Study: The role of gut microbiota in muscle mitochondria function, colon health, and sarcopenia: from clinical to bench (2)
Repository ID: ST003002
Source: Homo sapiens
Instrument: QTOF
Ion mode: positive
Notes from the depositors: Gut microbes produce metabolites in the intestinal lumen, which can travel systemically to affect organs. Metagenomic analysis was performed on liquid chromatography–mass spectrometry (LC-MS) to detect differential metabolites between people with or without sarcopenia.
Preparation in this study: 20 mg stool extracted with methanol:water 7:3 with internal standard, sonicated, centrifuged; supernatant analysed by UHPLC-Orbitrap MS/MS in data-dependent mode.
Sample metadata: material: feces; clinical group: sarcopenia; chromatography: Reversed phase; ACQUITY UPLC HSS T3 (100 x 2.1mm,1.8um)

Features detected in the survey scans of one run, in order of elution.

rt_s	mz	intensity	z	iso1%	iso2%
60	130.1	1.3e3	-	-	-
60	210.0	1.2e3	-	-	-
60	113.0	9.7e2	-	-	-
60	66.0	8.4e2	-	-	-
60	151.0	6.4e2	-	-	-
60	250.0	5.0e2	-	-	-
60	106.0	1.5e3	-	-	-
60	330.0	1.5e3	-	-	-
60	126.0	3.4e2	-	-	-
60	149.0	3.2e2	-	-	-
60	115.0	2.9e2	-	-	-
61	178.0	1.0e3	-	-	-
62	149.1	1.1e3	-	-	-
62	69.1	4.9e2	-	-	-
62	171.1	1.6e3	-	-	-
62	276.2	1.4e3	-	-	-
62	114.1	1.0e3	-	-	-
62	167.1	8.2e2	-	-	-
62	223.1	4.5e2	-	-	-
63	91.0	6.6e2	-	-	-
63	82.0	3.3e2	-	-	-
63	309.1	1.4e3	-	-	-
63	274.1	9.4e2	-	-	-
63	99.1	4.9e2	-	-	-
64	174.1	1.7e3	-	-	-
66	212.1	1.6e3	-	-	-
66	114.1	1.2e3	-	-	-
67	188.1	1.8e3	-	-	-
67	189.1	1.3e3	-	-	-
67	227.1	5.6e2	-	-	-
67	213.1	5.4e2	-	-	-
67	185.1	5.0e2	-	-	-
67	133.0	1.8e3	-	-	-
67	245.2	1.7e3	1	22	-
67	152.1	1.6e3	-	-	-
67	104.1	1.4e3	-	-	-
67	219.1	1.3e3	-	-	-
67	112.1	1.2e3	-	-	-
67	118.1	9.7e2	-	-	-
67	203.1	9.5e2	-	-	-
67	168.1	9.0e2	-	-	-
67	228.1	8.0e2	-	-	-
67	332.2	6.2e2	-	-	-
67	102.1	6.2e2	-	-	-
67	226.1	5.5e2	-	-	-
67	215.1	5.3e2	-	-	-
67	269.1	5.0e2	-	-	-
67	324.1	4.2e2	-	-	-
67	194.2	3.7e2	-	-	-
67	95.0	3.1e2	-	-	-
68	348.2	1.7e3	-	-	-
68	258.2	1.4e3	-	-	-
68	123.0	1.4e3	-	-	-
68	175.0	1.3e3	-	-	-
68	288.2	1.2e3	-	-	-
68	268.1	9.5e2	-	-	-
68	80.1	9.2e2	-	-	-
68	110.0	9.0e2	-	-	-
68	256.1	8.3e2	-	-	-
68	245.2	7.8e2	-	-	-
68	235.1	7.6e2	-	-	-
68	286.1	7.6e2	-	-	-
68	155.1	6.7e2	-	-	-
68	436.2	6.7e2	-	-	-
68	260.2	6.6e2	-	-	-
68	94.0	6.6e2	-	-	-
68	223.1	6.2e2	-	-	-
68	119.0	6.0e2	-	-	-
68	200.1	5.7e2	-	-	-
68	235.0	5.5e2	-	-	-
68	358.1	5.4e2	-	-	-
68	78.0	5.0e2	-	-	-
68	268.1	4.8e2	-	-	-
68	95.1	4.4e2	-	-	-
68	154.1	4.2e2	-	-	-
68	246.1	4.2e2	-	-	-
68	216.1	4.1e2	-	-	-
68	272.1	4.1e2	-	-	-
68	242.1	3.8e2	-	-	-
68	94.1	3.6e2	-	-	-
68	260.1	3.6e2	-	-	-
68	166.1	3.4e2	-	-	-
68	244.1	2.6e2	-	-	-
68	116.1	1.5e3	-	-	-
68	254.1	1.5e3	-	-	-
68	157.0	1.3e3	-	-	-
68	274.1	1.2e3	-	-	-
68	292.1	1.2e3	-	-	-
68	360.2	9.4e2	-	-	-
68	84.1	9.3e2	-	-	-
68	241.2	8.7e2	-	-	-
68	258.1	8.3e2	-	-	-
68	227.1	6.0e2	-	-	-
68	378.2	5.4e2	-	-	-
68	92.0	5.2e2	-	-	-
68	269.2	4.8e2	-	-	-
68	186.1	3.9e2	-	-	-
68	309.0	3.8e2	-	-	-
68	270.1	3.7e2	-	-	-
68	190.1	2.9e2	-	-	-
68	224.1	2.4e2	-	-	-
69	113.0	1.4e3	-	-	-
69	162.1	8.7e2	-	-	-
69	258.1	7.8e2	-	-	-
69	330.1	7.1e2	-	-	-
69	148.1	5.6e2	-	-	-
69	251.0	4.1e2	-	-	-
69	216.2	4.0e2	-	-	-
69	239.1	3.9e2	-	-	-
69	113.0	1.1e3	-	-	-
69	205.0	1.1e3	-	-	-
69	342.2	1.1e3	1	33	-
69	141.0	8.5e2	-	-	-
69	392.0	4.8e2	-	-	-
69	71.0	3.7e2	-	-	-
70	354.0	1.9e3	-	-	-
70	159.0	1.8e3	-	-	-
70	209.1	1.5e3	-	-	-
70	315.2	1.4e3	-	-	-
70	266.1	9.5e2	-	-	-
70	247.1	7.4e2	-	-	-
70	229.1	6.4e2	-	-	-
70	267.1	5.6e2	-	-	-
70	244.2	3.6e2	-	-	-
70	124.1	3.3e2	-	-	-
70	311.1	2.8e2	-	-	-
70	228.1	1.6e3	-	-	-
70	232.0	8.5e2	-	-	-
70	77.0	6.9e2	-	-	-
70	261.1	5.7e2	-	-	-
70	234.2	3.4e2	-	-	-
71	376.0	4.2e2	-	-	-
71	305.1	1.1e3	-	-	-
71	181.1	5.6e2	-	-	-
72	103.1	1.5e3	-	-	-
72	301.1	1.2e3	-	-	-
72	308.1	7.5e2	-	-	-
72	246.1	5.6e2	-	-	-
72	198.1	5.1e2	-	-	-
72	376.1	3.2e2	-	-	-
72	323.0	3.2e2	-	-	-
72	214.1	8.4e2	-	-	-
72	233.0	7.3e2	-	-	-
72	248.1	5.5e2	-	-	-
72	444.3	4.0e2	-	-	-
73	158.1	4.1e2	-	-	-
73	190.1	1.5e3	-	-	-
73	71.0	5.9e2	-	-	-
74	218.1	3.2e2	-	-	-
74	202.0	5.9e2	-	-	-
74	219.0	3.2e2	-	-	-
75	157.0	1.2e3	-	-	-
75	240.1	1.2e3	-	-	-
75	236.0	1.1e3	-	-	-
75	84.1	9.6e2	-	-	-
75	221.0	5.4e2	-	-	-
75	114.0	5.1e2	-	-	-
75	270.1	4.3e2	-	-	-
75	326.2	2.9e2	-	-	-
75	346.2	1.0e3	-	-	-
75	288.1	6.4e2	-	-	-
75	178.0	5.2e2	-	-	-
75	235.0	4.5e2	-	-	-
75	208.1	4.1e2	-	-	-
75	111.0	3.2e2	-	-	-
76	264.1	8.4e2	-	-	-
76	242.1	5.0e2	-	-	-
76	188.2	3.3e2	-	-	-
76	245.2	3.1e2	-	-	-
76	147.1	2.8e2	-	-	-
76	217.2	1.3e3	-	-	-
76	427.2	1.3e3	-	-	-
76	270.1	1.1e3	-	-	-
76	324.1	8.1e2	-	-	-
76	71.0	6.1e2	-	-	-
76	223.1	5.5e2	-	-	-
76	282.1	4.6e2	-	-	-
76	168.1	4.3e2	-	-	-
76	166.1	3.8e2	-	-	-
76	269.1	3.7e2	-	-	-
76	360.2	2.8e2	-	-	-
76	276.2	2.7e2	-	-	-
77	224.1	1.7e3	1	21	-
77	258.1	9.6e2	-	-	-
77	267.1	7.6e2	-	-	-
77	153.1	6.5e2	-	-	-
77	251.1	6.4e2	-	-	-
77	203.1	6.3e2	-	-	-
77	295.2	5.8e2	-	-	-
77	96.0	5.5e2	-	-	-
77	82.0	3.9e2	-	-	-
77	247.0	3.9e2	-	-	-
77	108.1	3.8e2	-	-	-
77	186.0	1.3e3	-	-	-
77	211.1	5.0e2	-	-	-
77	314.1	4.1e2	-	-	-
77	81.0	3.6e2	-	-	-
77	367.1	2.9e2	-	-	-
78	269.1	1.8e3	-	-	-
78	113.0	1.1e3	-	-	-
